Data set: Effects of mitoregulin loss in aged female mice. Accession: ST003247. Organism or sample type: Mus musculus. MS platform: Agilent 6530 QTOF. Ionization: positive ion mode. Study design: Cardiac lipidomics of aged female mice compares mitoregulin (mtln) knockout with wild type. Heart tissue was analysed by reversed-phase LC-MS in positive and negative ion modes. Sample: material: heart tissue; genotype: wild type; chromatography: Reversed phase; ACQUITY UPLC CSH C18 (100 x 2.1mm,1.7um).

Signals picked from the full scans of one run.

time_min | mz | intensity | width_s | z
5.17 | 867.546 | 2.1e3 | 6 | 1
5.17 | 379.356 | 1.9e3 | 5 | -
5.18 | 355.368 | 2.8e4 | 5 | 1
5.18 | 321.317 | 6.7e3 | 6 | 1
5.18 | 1019.017 | 5.4e3 | 6 | 1
5.18 | 680.685 | 4.7e3 | 6 | -
5.18 | 693.387 | 4.7e3 | 5 | 1
5.18 | 343.349 | 4.5e3 | 6 | -
5.19 | 767.614 | 7.9e3 | 5 | 1
5.19 | 140.068 | 5.1e3 | 5 | -
5.19 | 376.298 | 3.8e3 | 6 | 1
5.19 | 302.304 | 2.7e3 | 6 | -
5.21 | 566.442 | 1.6e4 | 5 | 1
5.21 | 419.328 | 1.4e4 | 5 | 1
5.21 | 1006.661 | 6.0e3 | 4 | 1
5.21 | 860.544 | 5.5e3 | 4 | 1
5.22 | 384.312 | 2.3e3 | 8 | -
5.22 | 484.328 | 2.2e3 | 6 | 2
5.23 | 667.491 | 1.9e3 | 10 | -
5.23 | 668.460 | 1.9e3 | 24 | -
5.24 | 385.330 | 8.4e3 | 8 | 1
5.24 | 526.386 | 2.7e3 | 3 | -
5.24 | 525.900 | 2.5e3 | 6 | -
5.24 | 824.562 | 1.9e3 | 23 | -
5.25 | 506.420 | 3.0e3 | 16 | -
5.25 | 546.403 | 1.8e3 | 11 | -
5.27 | 445.643 | 1.9e3 | 20 | -
5.27 | 606.471 | 1.9e3 | 7 | -
5.28 | 440.411 | 2.2e3 | 18 | -
5.28 | 666.368 | 2.0e3 | 4 | 1
5.28 | 750.469 | 2.0e3 | 4 | 1
5.28 | 520.436 | 1.8e3 | 24 | 1
5.29 | 436.415 | 6.3e3 | 6 | 1
5.29 | 458.397 | 5.2e3 | 4 | -
5.29 | 736.451 | 2.4e3 | 4 | 1
5.30 | 656.483 | 4.3e3 | 4 | 1
5.30 | 526.369 | 2.6e3 | 11 | -
5.30 | 743.586 | 2.3e3 | 5 | 1
5.30 | 523.519 | 1.9e3 | 6 | 1
5.30 | 757.597 | 1.8e3 | 4 | 1
